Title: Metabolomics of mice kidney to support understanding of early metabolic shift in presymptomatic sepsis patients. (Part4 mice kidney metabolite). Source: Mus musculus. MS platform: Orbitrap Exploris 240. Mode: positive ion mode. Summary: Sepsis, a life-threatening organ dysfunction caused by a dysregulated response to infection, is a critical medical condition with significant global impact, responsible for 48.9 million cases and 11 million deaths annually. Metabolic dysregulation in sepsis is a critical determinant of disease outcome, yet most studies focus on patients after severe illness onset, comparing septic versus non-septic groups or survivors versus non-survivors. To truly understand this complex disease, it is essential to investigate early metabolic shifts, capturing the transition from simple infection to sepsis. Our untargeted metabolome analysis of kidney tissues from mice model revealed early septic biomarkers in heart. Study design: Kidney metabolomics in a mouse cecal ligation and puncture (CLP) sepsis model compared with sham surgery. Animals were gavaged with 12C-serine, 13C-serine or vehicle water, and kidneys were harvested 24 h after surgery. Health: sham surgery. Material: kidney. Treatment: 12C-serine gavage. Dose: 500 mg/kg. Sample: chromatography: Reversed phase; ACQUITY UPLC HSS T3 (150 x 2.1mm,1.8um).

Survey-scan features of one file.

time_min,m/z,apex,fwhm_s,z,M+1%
6.03,486.254,2.4e5,3,2,30
6.03,324.190,2.2e5,3,-,-
6.03,757.384,2.1e5,3,-,-
6.03,436.709,2.1e5,3,-,-
6.03,575.299,2.1e5,3,-,-
6.03,505.259,2.0e5,3,-,-
6.04,274.176,2.0e6,3,1,12
6.04,373.245,1.5e6,3,1,22
6.04,296.158,5.1e5,3,-,-
6.04,636.891,4.7e5,3,2,68
6.04,455.741,4.3e5,3,-,-
6.04,104.053,4.3e5,3,-,-
6.04,313.186,3.4e5,4,-,-
6.04,434.249,3.1e5,3,-,-
6.04,424.930,2.4e5,3,-,-
6.04,508.727,2.2e5,3,-,-
6.04,650.368,2.1e5,3,-,-
6.04,519.769,2.1e5,3,-,-
6.04,628.378,2.0e5,3,-,-
6.04,534.318,1.9e5,3,-,-
6.04,717.379,1.9e5,3,-,-
6.06,257.093,6.7e5,3,-,-
6.06,292.133,6.3e5,3,-,-
6.06,553.299,6.3e5,3,2,91
6.06,458.222,4.5e5,3,-,-
6.06,570.349,4.1e5,3,-,-
6.06,388.232,3.3e5,3,-,-
6.06,742.727,2.5e5,3,-,-
6.06,480.271,2.3e5,3,-,-
6.06,218.085,2.0e5,3,-,-
6.07,617.555,1.5e6,3,-,-
6.07,617.304,1.3e6,3,2,109
6.07,502.786,9.8e5,3,2,60
6.07,451.267,7.9e5,3,-,-
6.07,597.763,7.7e5,3,2,50
6.07,260.161,7.6e5,3,-,-
6.07,421.219,7.6e5,3,2,36
6.07,453.259,5.8e5,3,2,35
6.07,275.100,5.4e5,3,-,-
6.07,643.341,5.4e5,3,1,38
6.07,456.767,5.2e5,3,2,45
6.07,618.056,5.0e5,3,-,-
6.07,619.300,4.6e5,3,-,-
6.07,317.147,4.5e5,3,1,26
6.07,771.154,3.8e5,3,2,68
6.07,771.405,3.7e5,3,-,-
6.07,398.738,3.4e5,3,2,41
6.07,116.071,3.3e5,31,-,-
6.07,819.448,3.1e5,3,-,-
6.07,841.043,2.6e5,3,-,-
6.07,770.903,2.4e5,3,-,-
6.07,306.179,2.3e5,3,-,-
6.08,469.277,1.2e6,3,-,-
6.08,244.154,1.0e6,3,-,-
6.08,404.921,8.8e5,3,3,72
6.08,803.729,8.4e5,3,3,148
6.08,687.712,6.0e5,3,3,114
6.08,135.102,4.2e5,7,-,-
6.08,536.828,3.8e5,3,-,-
6.08,603.299,3.2e5,3,-,-
6.08,117.091,3.0e5,6,-,-
6.08,612.721,2.6e5,3,-,-
6.08,516.287,2.6e5,3,-,-
6.08,356.211,2.6e5,3,-,-
6.08,423.223,2.4e5,9,-,-
6.08,553.651,2.2e5,3,3,77
6.08,598.794,2.0e5,3,2,78
6.09,302.111,1.2e6,3,-,-
6.09,386.720,1.0e6,3,2,40
6.09,656.392,9.9e5,3,2,68
6.09,605.693,7.1e5,3,3,104
6.09,263.103,6.1e5,3,-,-
6.09,625.843,5.4e5,3,2,53
6.09,515.282,4.2e5,3,-,-
6.09,361.209,3.9e5,4,-,-
6.09,537.265,3.5e5,3,-,-
6.09,575.290,2.8e5,3,-,-
6.09,679.023,2.8e5,3,3,113
6.09,491.255,2.7e5,3,-,-
6.09,408.217,2.7e5,3,-,-
6.09,572.313,2.2e5,4,-,-
6.09,449.261,2.1e5,6,-,-
6.09,471.257,1.9e5,3,-,-
6.10,609.848,2.0e6,3,2,59
6.10,300.199,1.7e6,4,2,36
6.10,511.250,1.7e6,3,2,51
6.10,571.286,1.0e6,3,2,72
6.10,614.343,8.4e5,3,3,94
6.10,447.738,7.9e5,3,2,48
6.10,406.901,5.8e5,2,3,64
6.10,336.159,5.7e5,3,-,-
6.10,527.219,4.5e5,3,-,-
6.10,417.564,3.8e5,3,3,83
6.10,377.186,3.6e5,3,-,-
6.10,407.780,3.4e5,3,-,-
6.10,322.690,3.3e5,3,-,-
6.10,407.265,3.0e5,3,-,-
6.10,349.697,2.6e5,3,-,-
6.10,488.801,2.5e5,3,-,-
6.10,514.626,2.2e5,3,3,102
6.11,274.213,2.0e6,3,-,-
6.11,599.391,1.5e6,3,1,37
6.11,213.160,5.4e5,3,-,-
6.11,507.245,4.0e5,3,-,-
6.11,700.691,3.9e5,3,3,132
6.11,277.118,3.6e5,3,-,-
6.11,354.200,3.5e5,3,-,-
6.11,388.255,3.4e5,3,-,-
6.11,686.345,2.6e5,3,-,-
6.11,320.164,2.4e5,3,-,-
6.11,605.098,2.1e5,3,-,-
6.12,86.096,1.8e6,3,-,-
6.12,247.165,1.1e6,3,-,-
6.12,359.265,1.1e6,3,-,-
6.12,574.329,7.4e5,3,2,66
6.12,316.127,3.5e5,3,-,-
6.12,687.347,3.2e5,3,-,-
6.12,261.144,3.1e5,3,-,-
6.12,433.302,2.8e5,5,-,-
6.12,656.338,2.8e5,3,-,-
6.12,222.149,2.7e5,3,-,-
6.12,185.165,2.5e5,5,-,-
6.12,458.263,2.5e5,4,-,-
6.13,393.221,1.6e6,3,2,33
6.13,507.309,1.4e6,3,2,47
6.13,290.171,1.4e6,3,1,13
6.13,601.331,1.2e6,3,2,58
6.13,348.177,1.1e6,3,-,-
6.13,223.108,9.4e5,3,-,-
6.13,225.121,6.3e5,5,-,-
6.13,670.020,5.4e5,3,3,85
6.13,570.307,3.6e5,3,3,82
6.13,313.186,3.2e5,3,-,-
6.13,331.198,2.9e5,4,-,-
6.13,113.096,2.7e5,5,-,-
6.13,619.373,2.6e5,3,2,77
6.13,785.435,2.6e5,3,-,-
6.13,665.394,2.6e5,3,-,-
6.13,158.118,2.4e5,5,-,-
6.14,203.139,1.3e6,3,-,-
6.14,276.134,1.2e6,3,-,-
6.14,640.839,1.1e6,3,2,71
6.14,401.251,9.0e5,3,-,-
6.14,556.831,6.7e5,3,2,54
6.14,830.393,5.9e5,3,-,-
6.14,600.857,5.4e5,3,-,-
6.14,830.193,5.4e5,3,-,-
6.14,414.236,5.3e5,3,3,78
6.14,829.993,5.2e5,3,-,-
6.14,199.058,4.4e5,5,-,-
6.14,616.367,3.4e5,3,-,-
6.14,830.595,3.2e5,3,-,-
6.14,829.790,2.6e5,3,-,-
6.14,410.192,2.6e5,3,-,-
6.14,308.687,2.4e5,3,-,-
6.15,474.293,1.6e6,3,-,-
6.15,677.390,1.2e6,3,3,99
6.15,585.293,1.0e6,3,3,85
6.15,508.276,9.3e5,3,1,29
6.15,314.181,9.1e5,3,-,-
6.15,352.187,8.9e5,3,-,-
6.15,146.060,7.5e5,3,-,-
6.15,297.154,7.3e5,3,-,-
6.15,487.240,6.9e5,3,-,-
6.15,433.243,6.4e5,2,-,-
6.15,563.796,6.4e5,3,2,57
6.15,622.332,5.3e5,3,3,93
6.15,405.217,5.3e5,3,-,-
6.15,374.169,5.0e5,3,-,-
6.15,132.102,4.6e5,4,-,-
6.15,262.119,4.4e5,3,-,-
6.15,698.731,4.1e5,3,3,129
6.15,257.173,3.7e5,3,-,-
6.15,690.638,3.7e5,3,-,-
6.15,877.436,3.1e5,3,2,67
6.15,690.385,3.0e5,5,2,96
6.15,525.273,2.8e5,3,-,-
6.15,751.420,2.6e5,3,3,124
6.15,557.293,2.4e5,3,-,-
6.15,546.321,2.2e5,7,-,-
6.17,253.152,1.7e6,5,1,11
6.17,461.334,1.1e6,3,1,28
6.17,527.780,9.9e5,3,2,69
6.17,417.235,9.9e5,3,2,45
6.17,227.079,9.6e5,3,-,-
6.17,387.296,8.6e5,3,-,-
6.17,554.797,8.5e5,3,2,55
6.17,514.317,5.6e5,3,2,65
6.17,668.896,5.5e5,2,-,-
6.17,483.315,5.0e5,2,-,-
6.17,400.202,4.4e5,3,-,-
6.17,72.081,4.0e5,4,-,-
6.17,130.086,4.0e5,4,-,-
6.17,713.841,3.8e5,3,2,83
6.17,508.795,2.8e5,3,-,-
6.17,891.527,2.7e5,3,-,-
6.17,283.128,2.6e5,5,-,-
6.17,478.245,2.5e5,3,3,77
6.17,419.244,2.4e5,3,-,-
6.17,251.137,2.3e5,4,-,-
